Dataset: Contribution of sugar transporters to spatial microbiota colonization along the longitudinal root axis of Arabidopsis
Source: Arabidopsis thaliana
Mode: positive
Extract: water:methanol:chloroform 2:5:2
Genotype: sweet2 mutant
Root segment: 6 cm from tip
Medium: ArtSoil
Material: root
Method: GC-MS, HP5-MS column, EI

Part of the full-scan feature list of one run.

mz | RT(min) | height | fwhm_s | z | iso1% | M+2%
163.0 | 5.12 | 1.8e4 | 1 | 1 | 16 | 14
176.1 | 5.13 | 7.3e4 | 1 | 1 | 17 | 11
146.1 | 5.13 | 6.3e4 | 2 | - | - | -
192.1 | 5.14 | 1.6e4 | 1 | 1 | 20 | 10
137.0 | 5.14 | 1.1e4 | 1 | - | - | -
166.0 | 5.14 | 1.1e4 | 1 | 1 | 13 | 8
151.0 | 5.14 | 2.0e5 | 1 | 1 | 14 | 8
258.1 | 5.14 | 4.3e4 | 1 | 1 | 22 | 10
204.1 | 5.14 | 4.1e4 | 1 | 1 | 21 | 9
94.6 | 5.14 | 1.4e4 | 1 | - | - | -
162.0 | 5.14 | 1.1e4 | 1 | - | - | -
138.0 | 5.14 | 1.1e4 | 1 | - | - | -
171.1 | 5.15 | 3.8e5 | 1 | 1 | 17 | 8
186.1 | 5.15 | 2.5e4 | 1 | 1 | 21 | 8
155.0 | 5.15 | 1.7e4 | 2 | 1 | 20 | -
64.0 | 5.15 | 1.5e4 | 2 | - | - | -
191.0 | 5.26 | 2.8e4 | 1 | 1 | 18 | 11
117.0 | 5.26 | 1.2e4 | 2 | - | - | -
85.1 | 5.29 | 1.1e4 | 2 | - | - | -
159.1 | 5.32 | 1.2e4 | 1 | - | - | -
184.0 | 5.32 | 3.1e5 | 1 | 1 | 12 | 4
134.0 | 5.32 | 2.7e5 | 2 | 1 | 10 | 4
214.0 | 5.32 | 1.5e5 | 1 | 1 | 11 | 5
229.1 | 5.32 | 5.6e4 | 1 | 1 | 13 | 4
103.0 | 5.32 | 5.3e4 | 1 | - | - | -
143.0 | 5.32 | 4.1e4 | 1 | 1 | 9 | 6
140.0 | 5.32 | 2.9e4 | 1 | 1 | 8 | -
120.0 | 5.32 | 2.1e4 | 1 | 1 | 13 | 5
91.0 | 5.32 | 1.4e4 | 2 | - | - | -
73.1 | 5.36 | 4.8e5 | 2 | 1 | 10 | -
200.0 | 5.36 | 3.5e5 | 1 | 1 | 13 | 4
108.0 | 5.36 | 5.1e4 | 1 | 1 | 10 | -
89.0 | 5.36 | 4.7e4 | 1 | - | - | -
88.1 | 5.36 | 3.6e4 | 1 | - | - | -
199.0 | 5.36 | 3.5e4 | 2 | - | - | -
80.0 | 5.36 | 3.1e4 | 2 | - | - | -
81.0 | 5.36 | 1.9e4 | 1 | - | - | -
119.1 | 5.36 | 1.6e4 | 1 | - | - | -
157.0 | 5.36 | 1.6e4 | 1 | 1 | 9 | -
104.0 | 5.36 | 1.3e4 | 2 | - | - | -
156.0 | 5.36 | 1.1e4 | 1 | - | - | -
123.0 | 5.36 | 1.1e4 | 1 | - | - | -
177.1 | 5.36 | 1.1e4 | 1 | 1 | 14 | -
125.0 | 5.36 | 1.0e4 | 1 | - | - | -
191.1 | 5.38 | 4.8e4 | 1 | 1 | 17 | 9
103.0 | 5.38 | 3.4e4 | 1 | - | - | -
146.1 | 5.40 | 1.1e4 | 21 | - | - | -
281.1 | 5.40 | 7.8e4 | 1 | 1 | 30 | 17
207.0 | 5.40 | 1.7e4 | 2 | 1 | 20 | 12
221.1 | 5.41 | 2.3e5 | 1 | 1 | 24 | 13
263.1 | 5.41 | 5.9e4 | 1 | 1 | 25 | 27
205.0 | 5.41 | 2.2e4 | 1 | - | - | -
133.0 | 5.41 | 2.0e4 | 3 | - | - | -
175.0 | 5.41 | 1.7e4 | 1 | 1 | 20 | 29
189.0 | 5.41 | 1.1e4 | 1 | - | - | -
262.1 | 5.41 | 1.5e4 | 1 | - | - | -
216.0 | 5.44 | 1.2e4 | 1 | 1 | 16 | 6
132.0 | 5.47 | 2.0e4 | 2 | - | - | -
71.1 | 5.51 | 3.4e4 | 2 | - | - | -
85.1 | 5.51 | 2.9e4 | 1 | - | - | -
70.1 | 5.51 | 1.5e4 | 2 | - | - | -
84.1 | 5.51 | 1.0e4 | 2 | - | - | -
155.0 | 5.52 | 1.1e4 | 1 | 1 | 16 | -
81.0 | 5.52 | 1.1e4 | 2 | 1 | 13 | 23
117.0 | 5.54 | 1.4e4 | 1 | - | - | -
113.0 | 5.56 | 2.5e4 | 1 | 1 | 13 | -
281.1 | 5.63 | 4.3e4 | 1 | 1 | 29 | 19
85.1 | 5.66 | 1.5e4 | 2 | - | - | -
71.1 | 5.75 | 3.7e4 | 1 | - | - | -
70.1 | 5.75 | 1.6e4 | 1 | - | - | -
113.1 | 5.75 | 1.1e4 | 1 | - | - | -
102.1 | 5.82 | 5.5e4 | 3 | - | - | -
131.1 | 5.87 | 6.8e4 | 2 | - | - | -
152.0 | 5.94 | 2.1e5 | 1 | 1 | 14 | 5
166.1 | 5.94 | 3.0e4 | 1 | - | - | -
167.0 | 5.94 | 2.7e4 | 1 | 1 | 16 | 5
122.0 | 5.94 | 1.2e4 | 1 | 1 | 13 | 12
207.0 | 5.97 | 2.4e5 | 1 | 1 | 21 | 12
295.1 | 5.97 | 7.2e4 | 1 | 1 | 31 | 17
191.0 | 5.97 | 1.4e4 | 1 | 1 | 23 | -
71.1 | 6.14 | 4.5e4 | 1 | - | - | -
85.1 | 6.14 | 3.3e4 | 2 | - | - | -
70.1 | 6.14 | 1.4e4 | 3 | - | - | -
84.1 | 6.14 | 1.2e4 | 2 | - | - | -
207.0 | 6.16 | 4.4e5 | 1 | 1 | 21 | 13
191.0 | 6.16 | 2.5e4 | 1 | 1 | 21 | -
279.1 | 6.16 | 1.6e4 | 1 | 1 | 26 | 20
73.1 | 6.17 | 2.7e5 | 2 | - | - | -
295.1 | 6.17 | 1.3e5 | 1 | 1 | 29 | 19
199.0 | 6.17 | 6.1e4 | 1 | 1 | 13 | 6
110.0 | 6.17 | 2.2e4 | 2 | - | - | -
85.1 | 6.20 | 1.2e4 | 2 | - | - | -
71.1 | 6.20 | 1.7e4 | 2 | - | - | -
73.1 | 6.21 | 2.9e5 | 2 | 1 | 10 | -
117.1 | 6.21 | 2.8e5 | 1 | 1 | 12 | 5
191.1 | 6.21 | 7.4e4 | 1 | 1 | 23 | 7
190.1 | 6.21 | 7.1e4 | 1 | - | - | -
219.1 | 6.21 | 2.6e4 | 1 | 1 | 21 | 11
133.0 | 6.21 | 2.5e4 | 2 | - | - | -
88.1 | 6.21 | 1.9e4 | 1 | - | - | -
117.0 | 6.31 | 1.3e4 | 2 | - | - | -
173.1 | 6.31 | 2.3e4 | 1 | 1 | 14 | -
177.0 | 6.36 | 1.6e4 | 1 | 1 | 19 | 9
205.0 | 6.36 | 1.3e4 | 1 | 1 | 17 | -
133.0 | 6.36 | 1.2e4 | 2 | - | - | -
201.1 | 6.45 | 1.3e4 | 1 | 1 | 19 | 6
154.0 | 6.56 | 1.5e4 | 1 | 1 | 15 | 7
159.1 | 6.61 | 1.0e4 | 1 | - | - | -
201.1 | 6.62 | 5.9e4 | 1 | 1 | 16 | 5
83.1 | 6.62 | 2.1e4 | 1 | - | - | -
117.0 | 6.62 | 1.4e4 | 2 | - | - | -
145.0 | 6.62 | 1.2e4 | 1 | - | - | -
113.1 | 6.62 | 1.1e4 | 2 | 1 | 16 | -
71.1 | 6.63 | 2.2e4 | 2 | - | - | -
85.1 | 6.63 | 1.4e4 | 2 | - | - | -
187.1 | 6.68 | 2.7e4 | 1 | 1 | 18 | 6
103.1 | 6.68 | 2.4e4 | 2 | 1 | 13 | -
116.1 | 6.68 | 1.3e5 | 1 | 1 | 14 | 6
102.1 | 6.86 | 2.7e4 | 1 | - | - | -
169.1 | 6.87 | 4.5e4 | 1 | 1 | 11 | -
97.1 | 6.87 | 4.2e4 | 2 | 1 | 12 | 4
154.1 | 6.87 | 4.2e4 | 1 | - | - | -
83.1 | 6.87 | 4.0e4 | 2 | 1 | 10 | -
87.1 | 6.87 | 2.2e4 | 2 | - | - | -
82.1 | 6.87 | 1.7e4 | 2 | - | - | -
139.1 | 6.87 | 1.6e4 | 1 | - | - | -
96.1 | 6.87 | 1.4e4 | 2 | - | - | -
124.1 | 6.87 | 1.2e4 | 1 | 1 | 16 | -
122.1 | 6.87 | 1.2e4 | 1 | - | - | -
81.1 | 6.87 | 1.0e4 | 2 | - | - | -
126.0 | 6.88 | 1.8e4 | 2 | - | - | -
281.0 | 6.91 | 2.5e4 | 1 | 1 | 29 | 19
83.1 | 6.94 | 4.2e4 | 1 | - | - | -
169.1 | 6.94 | 4.1e4 | 2 | 1 | 12 | -
154.1 | 6.94 | 3.9e4 | 2 | 1 | 11 | -
97.1 | 6.94 | 3.5e4 | 2 | - | - | -
87.1 | 6.94 | 2.0e4 | 2 | - | - | -
126.0 | 6.94 | 1.8e4 | 2 | - | - | -
139.1 | 6.94 | 1.6e4 | 2 | - | - | -
82.1 | 6.94 | 1.5e4 | 1 | - | - | -
96.1 | 6.94 | 1.4e4 | 2 | - | - | -
67.0 | 6.94 | 1.1e4 | 2 | - | - | -
124.1 | 6.94 | 1.0e4 | 2 | 1 | 16 | -
251.1 | 6.97 | 1.1e4 | 2 | - | - | -
84.1 | 6.99 | 7.4e4 | 2 | 1 | 9 | -
265.1 | 6.99 | 4.9e4 | 2 | 1 | 16 | 7
226.1 | 6.99 | 3.6e4 | 1 | 1 | 15 | 5
183.1 | 6.99 | 3.5e4 | 2 | - | - | -
142.1 | 6.99 | 2.1e4 | 2 | - | - | -
211.1 | 6.99 | 1.8e4 | 2 | - | - | -
152.0 | 7.07 | 6.7e4 | 1 | 1 | 14 | 5
167.1 | 7.07 | 2.3e4 | 1 | 1 | 13 | 6
147.1 | 7.12 | 4.3e6 | 2 | 1 | 17 | 9
73.1 | 7.12 | 2.6e6 | 2 | 1 | 10 | 11
133.0 | 7.12 | 1.5e6 | 2 | 1 | 16 | 8
220.1 | 7.12 | 1.1e6 | 1 | 1 | 18 | 9
235.1 | 7.12 | 1.1e6 | 1 | 1 | 19 | 9
146.1 | 7.12 | 6.2e5 | 2 | - | - | -
160.0 | 7.12 | 3.8e5 | 1 | 1 | 16 | 24
86.0 | 7.12 | 3.5e5 | 2 | 1 | 14 | 15
100.0 | 7.12 | 3.3e5 | 2 | 1 | 12 | 18
72.1 | 7.12 | 3.0e5 | 2 | - | - | -
89.0 | 7.12 | 2.6e5 | 2 | 1 | 10 | 5
131.0 | 7.12 | 2.6e5 | 2 | - | - | -
103.0 | 7.12 | 2.2e5 | 2 | 1 | 13 | 15
205.1 | 7.12 | 1.8e5 | 1 | 1 | 19 | 10
190.1 | 7.12 | 1.8e5 | 2 | 1 | 18 | 9
174.0 | 7.12 | 1.2e5 | 1 | - | - | -
117.0 | 7.12 | 9.7e4 | 2 | - | - | -
132.0 | 7.12 | 9.0e4 | 2 | - | - | -
119.0 | 7.12 | 7.9e4 | 2 | 1 | 14 | 8
163.0 | 7.12 | 7.5e4 | 2 | - | - | -
70.0 | 7.12 | 7.1e4 | 2 | - | - | -
130.0 | 7.12 | 5.0e4 | 2 | - | - | -
115.0 | 7.12 | 4.6e4 | 2 | - | - | -
66.0 | 7.12 | 4.3e4 | 2 | - | - | -
118.0 | 7.12 | 3.5e4 | 2 | - | - | -
116.0 | 7.12 | 2.9e4 | 2 | - | - | -
175.0 | 7.12 | 2.9e4 | 2 | - | - | -
61.0 | 7.12 | 2.7e4 | 2 | 1 | 8 | -
71.1 | 7.12 | 2.4e4 | 2 | - | - | -
144.0 | 7.12 | 2.2e4 | 2 | - | - | -
158.0 | 7.12 | 1.7e4 | 1 | - | - | -
188.0 | 7.12 | 1.6e4 | 2 | - | - | -
164.0 | 7.12 | 1.6e4 | 2 | - | - | -
176.0 | 7.12 | 1.6e4 | 2 | - | - | -
99.1 | 7.12 | 1.3e4 | 2 | - | - | -
85.1 | 7.12 | 1.3e4 | 2 | - | - | -
114.0 | 7.12 | 1.1e4 | 1 | - | - | -
155.0 | 7.15 | 5.8e4 | 1 | 1 | 16 | 10
355.1 | 7.15 | 4.1e4 | 1 | 1 | 38 | 23
267.0 | 7.15 | 3.6e4 | 2 | 1 | 28 | 18
81.0 | 7.15 | 1.2e4 | 1 | 1 | 12 | 16
142.1 | 7.16 | 1.8e4 | 2 | - | - | -
71.1 | 7.20 | 2.3e4 | 2 | - | - | -
86.1 | 7.27 | 2.2e4 | 2 | - | - | -
187.1 | 7.39 | 1.5e4 | 1 | 1 | 16 | 6
180.0 | 7.46 | 2.1e4 | 2 | 1 | 17 | 7
70.1 | 7.51 | 1.3e4 | 2 | - | - | -
281.0 | 7.52 | 1.2e5 | 1 | 1 | 28 | 19
